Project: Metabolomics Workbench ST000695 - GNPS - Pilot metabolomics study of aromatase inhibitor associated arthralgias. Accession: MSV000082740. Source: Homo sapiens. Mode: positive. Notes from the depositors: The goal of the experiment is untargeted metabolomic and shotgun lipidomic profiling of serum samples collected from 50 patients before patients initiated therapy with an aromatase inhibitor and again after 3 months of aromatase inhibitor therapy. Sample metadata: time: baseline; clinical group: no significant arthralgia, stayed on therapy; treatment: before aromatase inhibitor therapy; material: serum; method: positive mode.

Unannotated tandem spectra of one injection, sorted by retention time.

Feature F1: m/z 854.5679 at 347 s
854.5697 100
184.0741 15
577.5193 14
837.5480 2
801.5557 1

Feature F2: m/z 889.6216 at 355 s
831.5721 100
889.6183 18
184.0732 13
830.5687 6
872.4924 4
629.5354 4
628.5416 3
812.5008 3
831.6459 2

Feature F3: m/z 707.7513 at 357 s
184.0744 100
186.0783 71
185.0770 47
187.0813 16
188.0794 6
705.2938 3
86.0964 3

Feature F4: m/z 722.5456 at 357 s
722.5496 100
502.4976 12
693.0103 10
520.5162 5
703.5599 3
184.0745 3
280.2696 2
656.4409 2
462.8011 2
162.9485 2

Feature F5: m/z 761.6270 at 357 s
703.5756 100
184.0737 26
761.6266 12

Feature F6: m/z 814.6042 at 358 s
756.5549 100
814.6057 16
184.0736 12

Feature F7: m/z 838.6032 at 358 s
780.5547 100
838.6084 14
184.0742 11

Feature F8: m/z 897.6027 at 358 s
703.5742 100
184.0736 18
897.5967 17

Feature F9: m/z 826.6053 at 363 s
768.5558 100
826.6004 92
184.0734 21
808.5754 3
782.5667 2

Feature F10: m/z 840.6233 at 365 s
782.5699 100
840.6201 14
184.0734 12

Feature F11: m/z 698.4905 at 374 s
681.4758 100
119.0860 18
547.3996 6
557.4824 4
413.3304 3
561.3755 2

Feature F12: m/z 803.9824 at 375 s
782.5674 100
783.5715 98
184.0734 55
784.5703 31
185.0774 5
745.4811 2
621.4877 2

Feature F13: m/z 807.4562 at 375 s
184.0729 100
185.0758 34
804.9795 12
124.9998 5
86.0975 3

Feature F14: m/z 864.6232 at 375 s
806.5693 100
864.6241 14
184.0734 11

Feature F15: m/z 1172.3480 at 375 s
806.5693 100
782.5684 81
1172.3386 67
732.5521 44
804.5498 31
780.5516 19
770.5713 18
184.0736 18
758.5704 17
783.5790 16

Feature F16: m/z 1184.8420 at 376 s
782.5686 100
806.5697 39
804.5530 26
783.5757 22
1184.8442 16
805.5554 15
770.5684 12
184.0730 9
771.5698 5
758.5674 4

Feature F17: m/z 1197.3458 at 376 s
806.5657 100
782.5660 56
783.5721 20
807.5688 14
1197.3464 9
184.0720 8
805.5595 8
804.5492 6
828.5549 5
784.5733 4

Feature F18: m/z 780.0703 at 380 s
759.5715 100
758.5673 66
184.0732 53
760.5745 44
185.0758 7
721.4772 3
597.4844 2

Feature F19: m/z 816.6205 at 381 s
758.5676 100
816.6155 15
184.0730 14

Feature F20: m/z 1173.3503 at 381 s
782.5662 100
758.5624 48
806.5665 31
780.5519 17
759.5669 14
1173.3418 12
783.5719 12
184.0722 11
805.5504 10
804.5448 9

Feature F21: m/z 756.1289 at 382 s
184.0722 100
185.0806 5
227.1786 4
125.0011 3
222.8996 2

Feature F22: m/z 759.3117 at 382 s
184.0731 100
185.0759 29
757.1342 11
125.0001 8
86.0983 4
497.3426 2
496.3383 2
184.9620 2

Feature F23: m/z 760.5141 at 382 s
184.0729 100
185.0760 54
186.0780 29
758.1327 11
124.9998 6
86.0980 3

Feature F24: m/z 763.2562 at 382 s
184.0730 100
185.0758 55
760.5724 44
186.0786 42
577.5139 12
187.0808 10
758.5564 9
124.9981 6
760.5339 6
496.3304 5

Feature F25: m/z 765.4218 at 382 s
624.5070 100
580.5392 15
579.5335 11
623.5063 9

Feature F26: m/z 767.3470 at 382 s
758.5681 100
759.5731 35
184.0736 23

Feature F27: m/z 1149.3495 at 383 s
758.5701 100
782.5699 48
759.5710 15
184.0735 7
783.5720 6
780.5518 5
781.5552 4
1149.3431 3

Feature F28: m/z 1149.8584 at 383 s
758.5682 100
759.5720 53
782.5681 51
783.5706 26
184.0729 11
760.5758 4
784.5771 3
1149.8430 2
781.5506 2

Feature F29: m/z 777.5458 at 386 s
777.5438 100
758.5711 16
502.3297 11
478.3288 8
184.0727 7
575.5055 5
649.4242 5
737.4519 4
759.5624 3
664.2703 2

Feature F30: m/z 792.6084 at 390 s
784.5854 100
184.0735 66
758.5695 54
759.5719 46
782.5658 27
783.5728 25
785.5874 24
651.5233 14
185.0768 5
760.5757 3

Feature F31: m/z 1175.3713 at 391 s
784.5833 100
808.5831 48
758.5663 48
785.5847 28
782.5668 19
184.0724 13
759.5695 10
746.5685 8
809.5874 7
747.5695 6

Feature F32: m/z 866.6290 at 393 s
808.5855 100
866.6379 18
184.0737 11

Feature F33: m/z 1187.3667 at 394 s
784.5856 100
806.5633 46
772.5856 29
785.5887 17
808.5825 16
1187.3607 15
184.0732 9
782.5659 8
758.5735 8
807.5682 8

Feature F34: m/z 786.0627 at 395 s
184.0731 100
185.0765 24
125.0002 5
783.0613 4
86.0979 2
186.0774 2

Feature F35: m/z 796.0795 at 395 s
184.0732 100
784.5881 64
785.5889 45
766.5694 18
796.0707 10
623.4979 9
786.5879 7
747.4982 7
790.5671 6
787.5901 6

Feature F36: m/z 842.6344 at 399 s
784.5853 100
842.6390 14
184.0734 11

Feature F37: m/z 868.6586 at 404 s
810.6014 100
868.6522 15
184.0735 10

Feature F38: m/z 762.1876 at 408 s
184.0732 100
185.0765 32
186.0780 7
125.0002 5
86.0979 2
759.1447 2
760.1427 2

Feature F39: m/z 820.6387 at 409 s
762.5911 100
184.0733 39
761.5874 14
185.0767 6

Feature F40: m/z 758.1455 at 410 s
184.0737 100
185.0764 4
124.9998 2

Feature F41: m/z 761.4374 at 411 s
184.0732 100
185.0761 39
759.1438 15
125.0003 7
86.0980 3
497.3429 3
496.3401 2
184.9616 2

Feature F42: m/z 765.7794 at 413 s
580.5314 100
184.0725 81
186.0784 39
624.5435 32
185.0771 29
187.0805 13
760.5990 13
579.5350 13
625.5079 10
624.5024 9

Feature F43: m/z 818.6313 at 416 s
810.6021 100
760.5825 37
184.0736 33
786.6043 3

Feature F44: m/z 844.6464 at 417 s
786.6014 100
844.6492 19
184.0729 12

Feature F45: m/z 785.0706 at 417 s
184.0732 100
185.0760 9
782.5603 5
760.5879 4
766.6486 3
124.9985 2
86.0970 2

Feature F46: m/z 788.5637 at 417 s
184.0731 100
185.0762 54
186.0779 25
786.0742 11
125.0004 5
86.0982 2

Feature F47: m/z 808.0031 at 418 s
787.6035 100
786.5997 82
184.0732 42
788.6056 29
185.0760 4

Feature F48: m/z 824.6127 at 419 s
824.6082 100
184.0734 13
765.4823 13
810.5760 1
162.9554 1
641.4814 1

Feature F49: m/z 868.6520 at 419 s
810.5977 100
868.6527 16
184.0727 10

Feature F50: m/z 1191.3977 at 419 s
786.6002 100
810.6009 49
787.6033 16
811.6006 6
184.0733 6
809.5825 4
808.5829 4
1191.3839 3

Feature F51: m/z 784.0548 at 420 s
184.0735 100
762.5905 6
761.5892 5
185.0762 4
763.5968 3
125.0007 2

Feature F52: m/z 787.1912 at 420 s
184.0735 100
185.0762 18
125.0006 7
785.0742 6
784.0695 4
86.0979 4
524.3726 2

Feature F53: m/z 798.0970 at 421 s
786.6000 100
787.6035 82
184.0727 65
798.0891 19
749.5040 15
625.5143 12
750.5146 12
788.6069 9
626.5174 8
789.6064 6

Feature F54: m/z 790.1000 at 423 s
184.0734 100
185.0765 38
186.0777 28
787.6057 10
775.6042 9
786.6005 7
774.6029 5
776.6099 4
187.0803 4
125.0002 4

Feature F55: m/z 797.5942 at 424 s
184.0738 100
786.5995 60
185.0766 9
787.6037 9
749.5112 8
788.6077 8
789.6122 7
625.5166 6
656.5590 5
790.6131 4

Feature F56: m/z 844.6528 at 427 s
786.5999 100
844.6528 15
184.0734 11

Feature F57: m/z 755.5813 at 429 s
614.5576 100
603.5397 26
184.0748 13
365.2990 12
613.5635 11
391.3092 8
392.2794 8
364.2912 8
738.5627 7
484.3734 5

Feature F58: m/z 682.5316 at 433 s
682.5408 100
337.2740 68
647.4993 55
665.5115 32
361.2729 14
385.2721 13
311.2354 10
264.2725 4
293.2262 4
335.2556 4

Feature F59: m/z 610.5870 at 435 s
610.5893 100
575.4963 36
59.0632 18
312.2643 5
593.5071 5
338.2776 5
339.2809 3
534.5290 2
311.2659 2
313.2657 2

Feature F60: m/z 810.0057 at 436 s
184.0740 100
750.5351 9
787.6056 7
807.6323 5
785.6534 5
626.5282 5
185.0769 4
786.6049 4
789.6144 4
750.5848 4

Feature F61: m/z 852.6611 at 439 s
794.6059 100
852.6544 24
184.0742 11

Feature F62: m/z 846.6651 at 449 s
788.6152 100
846.6648 18
184.0735 11

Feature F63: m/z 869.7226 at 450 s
811.6668 100
869.7201 17
184.0733 16
811.5978 11

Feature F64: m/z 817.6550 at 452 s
817.6447 100
184.0740 14
759.5749 11
761.5883 6
759.6309 5
185.0771 3
186.0784 2
758.5758 1

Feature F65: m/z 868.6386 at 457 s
810.6006 100
184.0731 11
812.6036 4

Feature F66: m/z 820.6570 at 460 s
762.5975 100
761.5451 26
184.0729 25
637.5585 5
615.5731 3

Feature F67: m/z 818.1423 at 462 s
760.5817 100
184.0731 55
759.5756 40
818.1376 35
799.6613 25
814.6476 24
814.6166 16
759.6268 14
185.0759 11
186.0785 9

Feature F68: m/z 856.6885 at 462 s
798.6343 100
184.0730 18
796.6370 5
195.0357 2

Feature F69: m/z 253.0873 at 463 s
195.0365 100
116.9682 64
59.0633 41
253.0877 11
134.9788 6
152.9906 3
114.9521 3
88.9372 3

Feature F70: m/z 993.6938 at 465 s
799.6638 100
993.6973 18
184.0736 12

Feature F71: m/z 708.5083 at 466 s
708.5087 100
663.4477 62
607.3905 44
551.3184 22
495.2700 17
667.2366 11
667.2593 10
667.2208 9
651.2269 2

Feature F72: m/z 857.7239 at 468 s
799.6648 100
184.0736 15
857.7184 13
195.0364 3
798.6374 2

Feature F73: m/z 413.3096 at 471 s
413.3138 100
293.0069 72
232.9829 70
404.3032 29
311.0175 26
148.8895 15
250.9959 11
264.2697 10
162.9486 10
353.0199 9

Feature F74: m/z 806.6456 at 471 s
806.6379 100
748.6198 80
184.0746 39
665.5880 19
777.1091 9
750.5408 7
604.5961 6
361.2810 6
446.3354 4
623.5175 4

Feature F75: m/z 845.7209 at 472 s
787.6669 100
184.0737 18
845.7192 13

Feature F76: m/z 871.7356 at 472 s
813.6832 100
184.0736 16
871.7364 12

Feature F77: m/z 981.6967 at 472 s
787.6696 100
981.6937 19
184.0738 13

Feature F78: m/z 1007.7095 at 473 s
813.6853 100
1007.7112 18
184.0739 12

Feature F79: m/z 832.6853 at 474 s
774.6342 100
184.0733 14
773.5048 3
649.5175 2

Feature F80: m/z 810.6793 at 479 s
792.6652 100
751.5762 63
184.0731 46
630.6179 41
627.5857 25
264.2678 20
612.6049 12
750.5792 4
648.6232 4
626.5776 4

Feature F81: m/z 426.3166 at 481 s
426.3193 100
409.2815 25
417.3170 16
101.0596 11
262.2525 8
162.9462 7
118.9206 2
264.2731 2
217.1409 2

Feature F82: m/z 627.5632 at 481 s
627.5602 100
59.0626 38
339.2935 10
313.2700 6
625.5582 5
609.5864 4
577.5362 4
382.3111 4
356.2918 3
609.6194 3

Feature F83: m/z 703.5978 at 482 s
184.0743 100
59.0619 32

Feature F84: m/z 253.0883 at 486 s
195.0361 100
116.9680 67
59.0631 42
253.0910 9
134.9778 5
88.9387 3
152.9881 3

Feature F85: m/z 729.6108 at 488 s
729.6205 100
59.0647 24
184.0718 16
442.3145 7
712.4780 6
652.4361 6
667.5096 4
169.9355 3
357.2885 3
195.0381 2

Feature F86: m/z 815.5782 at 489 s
184.0735 100
195.0358 49
185.0759 15
797.6765 6
186.0789 4
813.0736 2
116.9697 2
124.9995 2

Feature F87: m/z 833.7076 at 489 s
833.7045 100
184.0727 20
775.6256 4
774.5800 2
640.5979 2
823.6686 1
774.5067 1
650.5778 1
764.5830 1
185.0765 1

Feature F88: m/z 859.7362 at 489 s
801.6802 100
184.0725 16
859.7337 16

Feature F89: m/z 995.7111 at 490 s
801.6827 100
995.7134 20
184.0733 13

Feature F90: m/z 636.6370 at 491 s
636.6393 100
601.5215 28
59.0625 15
264.2719 6
339.2884 6
618.6134 5
263.2449 5
313.2817 5
560.5916 3
337.2744 3

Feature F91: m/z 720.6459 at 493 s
720.6454 100
579.5363 69
100.1131 30
660.5022 12
184.0763 10
321.2119 7
603.5913 5
685.4656 4
662.5621 4
667.6613 3

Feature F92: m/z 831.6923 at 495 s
831.6869 100
184.0726 11
669.6536 11
813.6884 11
651.6437 8
633.6327 4
823.6510 3
668.6476 3
773.6100 2
59.0627 1

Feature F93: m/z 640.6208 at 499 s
640.6205 100
605.5392 64
622.6101 34
340.2883 14
604.5942 11
341.2940 8
339.2887 8
342.3090 7
623.5552 5
264.2700 4

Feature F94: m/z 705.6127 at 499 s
705.6079 100
59.0637 14
184.0720 7
670.5436 7
408.3110 3
185.0769 2
642.5981 2
408.3310 2
334.2826 1
600.4924 1

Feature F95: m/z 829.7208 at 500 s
811.6848 100
184.0730 51
649.6299 43
631.6186 33
619.6199 13
821.7010 8
185.0750 8
265.2701 7
771.6121 7
264.2687 7

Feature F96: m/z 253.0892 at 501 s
195.0357 100
116.9679 58
59.0624 39
253.0891 11
134.9783 4
114.9520 2

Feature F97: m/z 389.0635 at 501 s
195.0354 100
116.9674 29
371.0555 21
389.0634 8
134.9773 3

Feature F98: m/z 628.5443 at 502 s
628.5530 100
355.2882 72
593.5489 41
523.4728 40
383.3159 39
411.3468 24
467.4059 21
495.4381 15
439.3877 7
369.2964 3

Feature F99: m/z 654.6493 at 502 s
619.5513 100
591.5959 33
636.6199 28
636.6627 28
581.2355 27
339.2845 25
465.4013 24
262.2554 22
619.5663 14
355.2999 13

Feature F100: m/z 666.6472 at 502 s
666.6377 100
631.5572 60
648.6210 34
59.0616 8
630.6143 6
339.2861 5
369.3300 5
337.2683 4
369.3452 4
300.2823 4
